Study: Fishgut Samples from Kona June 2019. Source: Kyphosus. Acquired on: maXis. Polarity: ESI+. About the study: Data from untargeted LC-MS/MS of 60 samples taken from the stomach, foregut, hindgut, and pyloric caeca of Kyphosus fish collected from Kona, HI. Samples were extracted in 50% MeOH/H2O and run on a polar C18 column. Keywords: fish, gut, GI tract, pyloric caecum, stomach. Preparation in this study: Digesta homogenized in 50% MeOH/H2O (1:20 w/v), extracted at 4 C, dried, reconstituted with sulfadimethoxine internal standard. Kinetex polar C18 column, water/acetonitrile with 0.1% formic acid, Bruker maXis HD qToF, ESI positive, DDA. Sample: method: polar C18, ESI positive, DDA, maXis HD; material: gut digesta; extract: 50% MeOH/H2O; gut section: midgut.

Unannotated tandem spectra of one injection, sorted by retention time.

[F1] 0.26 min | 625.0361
**Big peaks (33-100%)** 622.0291
**Mid-size peaks (8-33%)** 623.0319 / 540.0068
**Small peaks (0-8%)** 558.0172 / 477.9893

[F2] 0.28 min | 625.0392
**Big peaks (33-100%)** 622.0289
**Mid-size peaks (8-33%)** 623.0317 / 540.0069
**Small peaks (0-8%)** 558.0170 / 477.9893 / 475.9946 / 393.9713

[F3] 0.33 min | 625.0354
**Big peaks (33-100%)** 622.0287
**Mid-size peaks (8-33%)** 623.0318 / 540.0068
**Small peaks (0-8%)** 558.0170 / 477.9894

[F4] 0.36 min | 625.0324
**Big peaks (33-100%)** 622.0290
**Mid-size peaks (8-33%)** 623.0316 / 540.0060
**Small peaks (0-8%)** 558.0161 / 477.9902

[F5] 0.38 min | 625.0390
**Big peaks (33-100%)** 622.0291
**Mid-size peaks (8-33%)** 623.0317 / 540.0068
**Small peaks (0-8%)** 558.0176 / 477.9899 / 475.9948 / 393.9712

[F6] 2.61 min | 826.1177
**Big peaks (33-100%)** 622.0290 / 188.0711
**Mid-size peaks (8-33%)** 623.0322 / 205.0977
**Small peaks (0-8%)** 189.0742

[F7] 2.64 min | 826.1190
**Big peaks (33-100%)** 622.0286 / 188.0711
**Mid-size peaks (8-33%)** 623.0311 / 205.0974
**Small peaks (0-8%)** 189.0738

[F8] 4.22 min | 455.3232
**Big peaks (33-100%)** 229.1557 / 184.0739
**Mid-size peaks (8-33%)** 230.1582 / 199.1824 / 86.0974
**Small peaks (0-8%)** 215.1368 / 187.1466 / 185.0765 / 183.1497 / 125.0009

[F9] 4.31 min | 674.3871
**Big peaks (33-100%)** 229.1550 / 219.1129 / 191.1187
**Mid-size peaks (8-33%)** 446.2384 / 401.2208 / 378.1675 / 343.1990 / 332.1981 / 230.1582 / 228.1350

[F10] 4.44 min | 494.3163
**Big peaks (33-100%)** 308.1965 / 229.1556 / 183.1495
**Mid-size peaks (8-33%)** 421.2845 / 339.2044 / 309.1994 / 211.1434 / 184.1525 / 86.0971 / 84.0461

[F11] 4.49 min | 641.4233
**Big peaks (33-100%)** 300.1924 / 229.1554 / 201.1243
**Mid-size peaks (8-33%)** 413.2788 / 301.1945 / 230.1583 / 202.1282 / 173.1290
**Small peaks (0-8%)** 342.2403 / 184.0719

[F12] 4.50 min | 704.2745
**Big peaks (33-100%)** 704.2739 / 583.2209 / 582.2135
**Mid-size peaks (8-33%)** 660.2822 / 584.2223 / 497.1938 / 477.2145 / 466.2322 / 464.2155 / 287.1384

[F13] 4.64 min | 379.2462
**Big peaks (33-100%)** 379.2440
**Mid-size peaks (8-33%)** 107.0858 / 86.0954
**Small peaks (0-8%)** 219.1124 / 197.0955 / 192.1029 / 145.1021 / 133.1037 / 119.0875 / 110.0707

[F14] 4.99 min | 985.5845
**Big peaks (33-100%)** 464.2836 / 450.2677
**Mid-size peaks (8-33%)** 468.2781 / 465.2868 / 451.2716
**Small peaks (0-8%)** 482.2922 / 469.2814 / 466.2835 / 452.2678 / 325.2560

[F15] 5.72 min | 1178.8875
**Big peaks (33-100%)** 358.2829 / 357.2798
**Mid-size peaks (8-33%)** 375.2897
**Small peaks (0-8%)** 376.2931 / 359.2859 / 339.2691

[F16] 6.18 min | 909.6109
**Big peaks (33-100%)** 481.2985 / 463.2880
**Mid-size peaks (8-33%)** 482.3018 / 464.2916 / 401.3413 / 383.3314
**Small peaks (0-8%)** 483.3004 / 465.2896 / 402.3450 / 365.3211

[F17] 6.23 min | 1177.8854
**Big peaks (33-100%)** 358.2830 / 357.2802
**Mid-size peaks (8-33%)** 375.2899
**Small peaks (0-8%)** 785.5919 / 393.3003 / 376.2933 / 359.2861 / 339.2692

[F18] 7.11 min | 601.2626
**Big peaks (33-100%)** 601.2631
**Small peaks (0-8%)** 423.3115 / 345.0241 / 271.9895 / 270.9876 / 198.9661

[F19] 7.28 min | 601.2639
**Big peaks (33-100%)** 601.2632
**Small peaks (0-8%)** 423.3044 / 348.2548 / 345.0237 / 270.9856 / 217.0338 / 198.9788 / 107.0851

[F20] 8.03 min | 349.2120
**Big peaks (33-100%)** 349.2112
**Mid-size peaks (8-33%)** 179.1448
**Small peaks (0-8%)** 119.0859

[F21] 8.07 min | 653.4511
**Big peaks (33-100%)** 349.2116
**Mid-size peaks (8-33%)** 651.3716 / 350.2153
**Small peaks (0-8%)** 496.2781 / 377.2035 / 295.1516

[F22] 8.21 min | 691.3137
**Big peaks (33-100%)** 691.3129
**Small peaks (0-8%)** 689.4971 / 375.2270 / 363.2301 / 184.0717

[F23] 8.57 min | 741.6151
**Big peaks (33-100%)** 741.6136 / 380.3174
**Mid-size peaks (8-33%)** 439.3896 / 381.3197
**Small peaks (0-8%)** 440.3911 / 382.3238 / 336.3256 / 265.2536 / 184.0737 / 116.0713

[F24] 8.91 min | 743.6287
**Big peaks (33-100%)** 743.6291 / 380.3167
**Mid-size peaks (8-33%)** 741.6122 / 439.3899 / 381.3199 / 116.0704
**Small peaks (0-8%)** 440.3950 / 336.3239 / 265.2551 / 184.0730

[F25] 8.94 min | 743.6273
**Big peaks (33-100%)** 743.6291 / 380.3158
**Mid-size peaks (8-33%)** 741.6138 / 439.3936 / 381.3188
**Small peaks (0-8%)** 440.3948 / 398.3257 / 184.8891 / 184.0744 / 116.0717

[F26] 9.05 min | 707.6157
**Big peaks (33-100%)** 365.3035
**Mid-size peaks (8-33%)** 366.3071
**Small peaks (0-8%)** 705.5210 / 705.4701 / 647.5605 / 511.4971 / 510.4977 / 367.3170 / 184.0754 / 120.9654

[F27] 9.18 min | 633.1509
**Big peaks (33-100%)** 633.1501
**Small peaks (0-8%)** 631.4705 / 357.0665 / 356.0728 / 285.0114

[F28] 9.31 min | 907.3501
**Big peaks (33-100%)** 907.3487
**Small peaks (0-8%)** 515.1927

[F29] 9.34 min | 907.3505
**Big peaks (33-100%)** 907.3497
**Small peaks (0-8%)** 586.3488 / 515.1954 / 104.1067

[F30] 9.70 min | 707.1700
**Big peaks (33-100%)** 707.1676
**Small peaks (0-8%)** 356.0763 / 355.0729 / 284.8141 / 184.0722
